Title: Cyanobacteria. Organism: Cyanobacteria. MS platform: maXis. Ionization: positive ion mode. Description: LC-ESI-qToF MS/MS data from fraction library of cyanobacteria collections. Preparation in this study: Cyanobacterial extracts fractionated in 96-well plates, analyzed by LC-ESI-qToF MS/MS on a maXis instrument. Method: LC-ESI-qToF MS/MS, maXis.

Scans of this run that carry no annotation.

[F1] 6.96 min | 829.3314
337.154|8 339.133|40 340.141|9 341.140|9 356.118|7 391.107|8 413.188|8 414.183|4 428.211|74 429.214|22 430.222|5 461.206|100 462.211|26 463.209|5

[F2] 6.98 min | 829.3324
184.079|8 339.135|50 340.135|19 356.115|13 357.122|9 391.100|16 392.108|6 407.092|6 413.183|18 428.210|56 429.210|16 430.214|6 461.206|100 462.209|13

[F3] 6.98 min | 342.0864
138.036|7 147.028|3 149.042|3 150.036|8 151.038|2 190.064|3 192.082|5 220.108|2 226.043|3 230.893|2 295.221|3 306.103|4 340.182|5 342.084|100

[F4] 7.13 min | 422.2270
129.074|6 147.044|5 162.067|9 213.094|4 225.090|26 226.094|6 239.106|14 240.111|17 303.136|64 304.139|10 318.161|100 318.303|4 319.165|36 320.164|6

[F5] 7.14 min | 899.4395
252.076|3 339.135|100 340.136|29 355.108|4 355.134|4 356.114|5 413.195|4 428.212|33 429.214|11 461.208|98 462.210|20 463.216|9 477.174|5 478.188|4

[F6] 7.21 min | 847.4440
265.133|3 281.126|3 303.232|3 340.140|10 341.152|7 365.192|13 366.195|7 425.215|100 426.216|25 427.224|7 445.213|12 446.207|6 655.306|3 845.502|3

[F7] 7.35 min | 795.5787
319.224|100 320.225|27 321.231|9 335.116|6 406.428|6 439.276|8 440.291|13 457.192|6 497.316|9 499.339|28 500.348|9 501.272|7 503.346|6 769.685|6

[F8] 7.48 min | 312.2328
143.081|7 163.138|6 214.018|7 221.116|8 223.112|7 236.102|8 247.165|7 248.133|7 273.040|8 293.071|7 293.149|9 295.201|6 310.252|7 312.228|100

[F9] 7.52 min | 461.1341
171.119|6 230.104|5 356.117|15 387.170|6 401.108|87 402.110|31 403.108|100 404.109|13 419.120|9 421.120|7 441.162|6 459.188|6 459.254|6 459.340|6

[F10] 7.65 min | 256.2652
102.090|2 124.117|2 125.132|2 146.063|3 163.151|2 164.078|2 165.168|2 171.137|2 178.064|3 197.939|2 207.173|3 210.039|2 236.145|2 256.263|100

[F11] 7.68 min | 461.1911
121.100|8 177.117|6 180.187|7 328.154|12 331.338|6 339.127|7 400.205|6 405.346|7 443.180|97 444.129|7 444.178|44 445.179|13 458.298|6 461.188|100

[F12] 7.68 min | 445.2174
116.050|6 171.129|6 172.115|14 178.082|5 323.196|9 401.023|17 402.029|16 403.025|31 404.025|6 405.016|7 427.203|100 428.205|60 442.235|7 445.212|21

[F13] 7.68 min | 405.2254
97.031|11 105.071|46 106.076|11 131.049|11 171.075|11 210.088|12 249.127|72 312.153|11 325.216|12 327.174|80 328.180|33 358.168|13 365.191|14 405.221|100

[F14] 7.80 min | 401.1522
109.101|9 145.102|11 147.118|12 159.119|10 161.129|11 201.165|11 213.128|9 319.225|14 320.232|11 325.247|10 365.317|16 399.148|81 399.324|30 401.148|100

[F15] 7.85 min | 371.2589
78.110|3 123.154|3 149.106|3 149.130|5 153.131|3 202.821|3 231.208|4 271.244|5 311.235|100 311.389|3 312.237|27 313.243|4 369.191|3 371.254|39

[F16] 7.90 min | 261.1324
79.977|6 116.057|6 149.132|12 178.173|5 179.061|6 194.935|5 220.105|6 241.042|5 258.273|6 259.114|4 259.150|7 259.174|4 259.231|6 261.133|100

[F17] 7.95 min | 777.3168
149.057|7 319.224|12 320.225|2 399.151|93 400.154|24 401.149|100 402.150|22

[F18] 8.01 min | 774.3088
149.059|2 319.224|9 320.229|3 399.150|100 400.153|18 401.149|50 402.152|9 586.718|2 771.468|3

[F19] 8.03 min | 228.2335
109.100|6 144.083|6 145.931|6 151.111|6 154.086|6 163.938|8 171.174|6 177.106|6 184.993|6 190.117|6 194.136|6 211.229|6 218.017|6 228.231|100

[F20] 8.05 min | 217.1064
135.076|6 149.073|8 155.113|7 160.034|7 170.103|6 173.119|8 175.108|10 177.024|6 183.140|6 184.106|7 186.109|9 202.125|9 215.120|11 217.105|100

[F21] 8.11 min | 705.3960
149.054|21 158.965|7 195.102|7 319.228|10 324.171|7 325.272|9 327.229|46 328.227|8 333.243|8 399.149|84 400.155|39 401.146|100 402.152|40 686.538|8

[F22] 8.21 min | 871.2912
149.057|3 319.223|11 320.226|2 447.138|100 448.141|23 449.145|3

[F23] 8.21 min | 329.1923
103.053|9 105.069|23 110.016|6 161.134|6 173.090|6 181.101|7 209.117|8 251.143|100 252.148|14 253.149|6 286.306|7 287.317|8 327.280|15 329.189|66

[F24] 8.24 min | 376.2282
151.150|6 198.960|8 218.166|7 220.938|6 233.188|8 247.913|8 258.269|6 288.920|11 293.187|5 312.130|5 326.098|7 332.139|6 373.300|7 376.226|100

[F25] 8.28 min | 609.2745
365.848|11 478.234|10 485.219|16 494.273|10 515.237|12 521.228|12 522.255|11 549.254|16 550.243|17 551.262|10 559.227|20 591.300|13 606.301|14 609.271|100

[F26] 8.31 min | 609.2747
155.803|6 226.956|7 399.143|5 499.216|6 504.241|5 516.238|6 521.254|6 531.241|6 536.253|5 550.258|10 559.233|5 591.257|17 603.435|6 609.268|100

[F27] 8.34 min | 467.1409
134.071|10 205.189|11 242.284|12 264.923|11 271.126|11 295.091|11 319.227|11 323.197|11 399.149|100 400.154|38 401.148|73 402.151|23 409.036|12 465.300|19

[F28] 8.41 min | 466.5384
105.069|9 161.065|7 242.285|16 315.175|8 383.766|8 401.151|12 405.269|7 408.018|6 410.357|8 414.812|6 424.150|7 463.293|8 463.777|8 466.531|100

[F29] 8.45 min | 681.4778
134.099|5 139.137|5 257.154|5 349.234|100 350.236|28 355.223|17 356.227|7 406.953|5 430.833|6 524.364|6 540.288|6 613.444|7 650.408|5 661.459|6

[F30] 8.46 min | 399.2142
109.064|3 109.104|3 128.140|3 130.154|3 139.030|3 248.210|3 271.235|4 284.250|3 319.225|6 319.967|3 362.941|3 364.362|4 397.305|4 399.211|100

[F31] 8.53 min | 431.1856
105.076|3 139.996|4 210.092|4 226.949|13 243.070|4 244.093|3 301.225|3 340.173|3 389.229|3 420.788|3 429.216|3 429.310|4 429.360|4 431.183|100

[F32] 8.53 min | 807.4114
158.966|4 226.948|6 243.069|16 275.122|4 288.918|5 301.146|4 399.212|33 400.216|8 401.210|5 402.206|4 415.976|4 431.182|100 432.186|34 433.179|18

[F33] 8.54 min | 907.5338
158.971|8 226.952|16 227.954|9 390.014|8 399.210|100 400.215|29 401.209|17 430.902|8 473.389|8 498.313|10 507.238|9 525.244|10 532.301|16 651.337|8

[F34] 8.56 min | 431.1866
109.064|1 127.153|1 197.139|1 210.103|2 226.951|5 243.074|3 261.284|1 271.182|1 376.317|1 415.277|1 428.354|1 429.221|4 429.338|4 431.184|100

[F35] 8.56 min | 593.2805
173.075|10 199.103|7 288.148|7 307.227|8 343.670|10 419.222|7 449.197|7 460.224|18 461.243|23 533.258|30 534.252|10 562.410|8 591.483|10 593.277|100

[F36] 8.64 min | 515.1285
53.947|9 90.980|11 94.062|8 191.045|8 191.147|9 240.168|8 273.109|8 309.166|9 319.222|15 395.219|8 447.134|100 448.141|12 449.184|8 485.337|9

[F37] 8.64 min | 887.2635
136.007|3 173.155|2 376.869|3 383.213|3 447.139|4 456.367|3 461.286|3 463.110|100 463.315|4 464.112|27 465.109|19 466.111|4 466.525|7 720.611|2

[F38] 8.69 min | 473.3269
132.051|11 135.043|12 159.078|20 175.075|11 231.099|27 250.078|18 273.149|12 302.181|13 337.233|11 371.210|11 457.322|13 471.310|23 471.363|15 473.323|100

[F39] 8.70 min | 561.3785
151.038|46 196.997|12 301.211|61 302.213|42 303.192|16 303.211|15 353.225|45 354.229|13 357.166|55 460.283|13 559.274|13 559.359|100 559.424|14 561.376|70

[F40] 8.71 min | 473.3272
137.093|16 159.077|19 218.090|21 231.097|9 232.107|14 274.143|9 301.182|13 302.188|27 319.231|8 331.185|9 334.175|12 432.142|8 471.349|10 473.322|100

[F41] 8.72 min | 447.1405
257.247|26 276.222|28 276.721|15 285.224|24 294.232|19 295.193|18 296.198|12 319.228|24 331.214|20 404.338|17 404.836|15 413.844|17 445.295|13 447.135|100

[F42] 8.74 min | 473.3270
137.096|10 159.074|15 207.096|20 231.099|14 240.168|14 302.186|15 309.176|10 343.189|33 432.136|10 433.305|17 434.147|12 459.280|10 471.341|18 473.322|100

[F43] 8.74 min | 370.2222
105.068|8 116.053|8 123.117|8 156.138|14 165.068|8 172.120|16 173.122|7 266.156|12 268.146|14 281.147|8 285.156|8 301.209|20 311.238|9 370.220|100

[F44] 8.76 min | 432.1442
90.978|6 116.050|9 147.123|5 155.108|6 158.962|7 172.115|5 226.951|18 248.137|5 282.109|5 311.171|5 314.960|5 430.290|6 430.365|8 432.142|100

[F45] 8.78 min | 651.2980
158.973|9 202.118|13 211.110|8 318.117|12 335.286|14 398.235|12 434.228|9 474.113|8 515.876|8 617.370|8 627.260|8 645.676|8 649.442|19 651.293|100

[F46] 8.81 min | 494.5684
133.089|11 167.040|7 184.892|9 226.957|10 250.102|9 285.038|10 288.926|9 299.032|7 310.122|8 366.289|8 396.024|8 467.291|8 492.546|10 494.565|100

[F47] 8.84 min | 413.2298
127.113|5 151.091|5 169.097|5 231.020|4 247.052|5 252.187|4 259.961|5 260.074|7 276.935|5 349.256|5 370.220|11 383.331|6 392.720|5 413.227|100

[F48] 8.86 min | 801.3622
297.153|7 339.224|6 367.395|7 411.318|7 413.225|100 414.232|49 415.220|16 432.142|37 433.144|14 434.140|37 435.139|25 442.282|7 691.382|7 798.536|6

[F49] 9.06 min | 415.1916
95.092|1 116.053|3 117.060|2 172.115|17 173.116|2 174.117|2 243.076|2 300.144|2 301.218|1 383.054|1 403.305|1 413.261|3 413.326|1 415.188|100

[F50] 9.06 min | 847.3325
156.139|12 172.115|27 174.109|5 352.107|19 354.097|6 395.161|7 415.180|5 455.128|100 456.131|38 457.125|37 458.127|12 471.102|7 845.514|5 847.325|9

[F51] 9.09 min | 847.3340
128.143|25 156.139|15 172.118|31 226.946|25 354.103|12 415.190|14 437.317|10 455.125|100 455.272|10 456.132|23 457.125|38 458.124|10 845.514|11 847.325|12

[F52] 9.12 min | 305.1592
143.861|12 149.058|6 168.066|7 237.140|6 242.885|6 260.044|6 262.902|6 267.189|5 302.128|7 303.121|6 303.145|6 303.198|5 303.229|6 305.158|100

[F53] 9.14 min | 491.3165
204.147|18 273.942|16 322.153|16 324.146|14 336.929|18 402.270|18 424.254|16 431.297|17 436.258|14 447.137|16 450.494|15 489.371|16 489.789|17 491.311|100

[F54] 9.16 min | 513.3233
138.055|23 156.887|26 185.079|24 219.172|27 226.948|31 243.076|30 306.890|33 374.924|23 453.298|100 454.295|66 489.837|24 494.349|28 509.580|35 511.346|47

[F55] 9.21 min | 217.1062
178.120|5 205.144|9 206.137|9 215.090|11 215.135|8 217.105|100

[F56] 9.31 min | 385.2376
145.107|11 185.144|9 199.145|9 227.107|9 231.083|10 271.210|9 293.275|9 323.204|10 365.335|13 366.326|11 367.338|12 383.234|12 383.325|17 385.235|100

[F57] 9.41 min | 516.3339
206.033|8 214.148|6 219.050|18 226.952|8 246.877|6 251.016|6 274.067|15 275.072|7 303.211|6 330.158|6 362.312|6 447.104|7 485.290|8 516.328|100

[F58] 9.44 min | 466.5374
151.069|2 169.962|2 242.277|3 243.073|9 244.072|3 297.180|2 419.764|2 425.250|2 428.396|2 463.158|10 463.284|3 463.779|4 464.153|10 466.533|100

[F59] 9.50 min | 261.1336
112.992|90 126.969|75 175.078|100 177.135|84 189.007|80 213.026|92 237.070|78 258.109|80 259.079|65 259.108|92 259.275|78

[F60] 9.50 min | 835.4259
131.088|10 158.962|10 218.102|100 226.951|25 327.732|10 335.287|10 429.203|99 430.204|27 431.201|17 432.201|12 466.830|8 494.894|11 566.888|13 702.873|10

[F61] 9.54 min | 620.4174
120.988|9 163.080|9 177.136|10 205.107|9 240.132|9 274.156|9 336.217|8 365.235|9 366.232|14 483.835|9 521.261|8 547.446|8 617.936|9 620.410|100

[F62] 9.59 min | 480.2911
129.987|2 153.129|2 213.078|2 266.984|2 284.779|2 347.881|2 359.212|2 405.318|2 432.769|2 441.131|2 445.183|2 474.292|2 477.273|2 480.287|100

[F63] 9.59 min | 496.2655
133.087|7 158.965|6 179.072|6 184.892|6 226.951|22 251.047|6 270.321|6 284.289|7 294.937|9 405.217|7 455.305|6 493.223|11 494.562|100 496.259|56

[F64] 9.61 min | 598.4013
222.123|10 226.952|8 251.205|8 259.954|8 325.326|8 435.137|8 461.766|8 475.371|8 505.340|9 577.372|8 595.393|16 595.862|8 596.386|30 598.394|100

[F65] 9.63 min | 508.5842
112.061|13 158.959|17 219.108|10 235.971|11 254.963|10 327.196|10 343.176|10 349.796|10 429.022|11 433.755|9 442.868|10 443.819|11 461.232|9 508.580|100

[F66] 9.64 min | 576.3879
226.948|8 227.008|6 347.781|6 375.287|6 391.194|6 440.258|6 442.865|5 509.226|5 565.891|9 573.329|8 573.377|7 573.901|12 574.407|22 576.381|100

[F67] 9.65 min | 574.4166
105.072|74 238.952|70 253.871|63 254.144|63 309.180|71 373.231|67 497.354|63 510.997|62 536.820|75 565.378|100 571.315|73 571.355|63 571.889|75 572.842|89

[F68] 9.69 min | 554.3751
199.120|4 226.947|4 254.147|4 265.957|4 359.767|5 509.770|5 543.377|8 543.898|4 551.354|16 551.622|7 551.816|4 552.381|10 552.865|5 554.371|100

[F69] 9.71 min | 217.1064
126.069|7 175.104|4 214.921|6 215.121|9 217.106|100

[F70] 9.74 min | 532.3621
166.088|7 207.064|7 239.026|7 313.169|7 465.210|10 487.243|7 487.533|7 521.848|8 529.312|14 529.352|9 529.382|16 529.445|9 530.355|13 532.356|100

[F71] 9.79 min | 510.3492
174.160|5 254.146|6 373.217|7 374.729|6 413.286|5 432.211|5 441.337|9 463.310|8 499.355|9 500.361|7 507.325|16 508.337|10 508.581|50 510.345|100

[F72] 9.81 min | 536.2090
116.052|8 132.991|10 153.139|8 174.108|8 176.006|8 176.130|8 327.171|8 349.062|10 364.088|13 366.092|8 383.080|8 458.965|8 532.853|9 536.202|100

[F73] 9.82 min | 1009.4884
226.952|2 305.093|2 494.921|2 536.205|100 536.275|5 537.208|38 538.205|71 539.204|24 540.206|3 579.232|3 770.826|2 1009.489|4

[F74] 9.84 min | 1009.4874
133.101|9 177.120|9 315.943|10 326.084|12 423.336|10 515.895|9 536.205|100 537.209|40 538.201|53 539.207|26 540.213|13 705.482|9 801.846|9 941.114|10

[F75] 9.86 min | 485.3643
95.093|13 121.102|10 283.072|9 351.207|11 441.332|71 442.336|44 443.333|10 477.447|10 482.527|30 483.267|24 483.354|10 483.534|21 483.830|17 485.361|100

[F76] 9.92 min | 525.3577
228.125|10 239.183|9 246.147|10 335.219|100 336.225|29 337.223|9 384.231|9 482.215|11 491.164|9 501.232|9 522.593|73 523.352|10 523.595|28 525.355|22

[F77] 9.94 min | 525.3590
185.136|3 191.144|3 335.220|100 335.376|3 336.226|21 337.232|4 388.847|5 455.329|4 482.208|3 484.341|3 522.596|22 523.341|7 523.600|16 525.353|24

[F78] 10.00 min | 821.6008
156.058|10 170.118|9 191.103|9 220.102|11 226.953|26 232.101|9 362.945|12 394.305|12 452.185|9 593.609|10 634.478|10 665.396|13 686.726|11 821.594|100

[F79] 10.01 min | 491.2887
133.087|44 140.137|43 146.099|50 172.117|77 173.113|49 173.137|72 174.109|100 218.108|53 382.283|47 422.795|49 431.387|43 443.111|43 473.303|42 489.267|63

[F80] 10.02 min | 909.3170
116.051|21 172.115|100 173.117|22 218.102|14 226.952|15 362.924|17 439.133|20 441.126|15 485.120|70 486.121|20 487.117|68 488.119|14 489.115|14 522.593|15

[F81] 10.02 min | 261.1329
95.132|6 259.086|7 259.114|10 259.287|5 261.131|100

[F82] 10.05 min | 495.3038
109.090|3 226.953|7 270.318|3 336.937|3 360.321|3 361.146|3 362.919|4 412.231|3 413.264|3 414.279|4 472.264|3 492.297|3 493.788|3 495.300|100

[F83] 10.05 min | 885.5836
301.134|2 413.266|35 414.269|10 415.272|3 494.563|8 495.299|100 495.569|3 496.302|30 497.309|4 885.573|8

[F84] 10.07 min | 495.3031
97.103|12 158.962|15 181.201|10 226.949|18 247.124|10 319.811|10 362.924|15 411.185|10 414.272|10 437.233|14 492.348|13 493.311|19 493.580|10 495.299|100

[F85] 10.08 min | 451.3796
207.216|12 251.164|8 253.076|10 285.236|8 293.208|10 359.167|10 393.213|8 403.425|8 413.264|100 448.281|8 449.156|10 449.193|15 449.308|10 451.374|60

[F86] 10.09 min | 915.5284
158.961|8 226.950|9 301.144|9 413.265|100 414.269|23 453.290|8 487.277|15 489.269|10 522.607|8 523.249|22 524.252|8 525.242|28 527.241|12 676.397|6

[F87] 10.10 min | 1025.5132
226.952|12 289.070|10 451.293|49 452.293|18 453.290|19 487.269|51 488.274|31 489.268|41 490.271|18 523.250|100 524.257|27 525.246|87 526.247|28 527.239|34

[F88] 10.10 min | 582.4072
226.955|9 265.964|8 415.316|8 447.133|8 447.900|8 463.196|10 513.376|8 515.303|8 522.862|8 551.767|9 551.854|8 552.334|9 579.343|12 582.403|100

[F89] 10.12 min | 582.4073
158.963|39 187.031|22 214.154|21 240.911|27 242.931|24 308.885|20 336.024|20 361.241|19 447.903|22 579.349|19 579.408|36 580.360|29 580.431|21 582.403|100

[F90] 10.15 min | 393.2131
121.030|9 149.025|7 173.095|7 179.114|7 203.088|7 226.949|7 241.153|8 279.154|7 344.249|7 348.780|8 360.231|7 362.190|9 393.207|100

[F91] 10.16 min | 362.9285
89.073|6 158.964|30 210.801|6 226.952|100 287.321|6 296.703|6 305.158|7 319.935|6 322.200|6 332.861|5 358.187|6 360.320|7 361.109|8 361.153|10
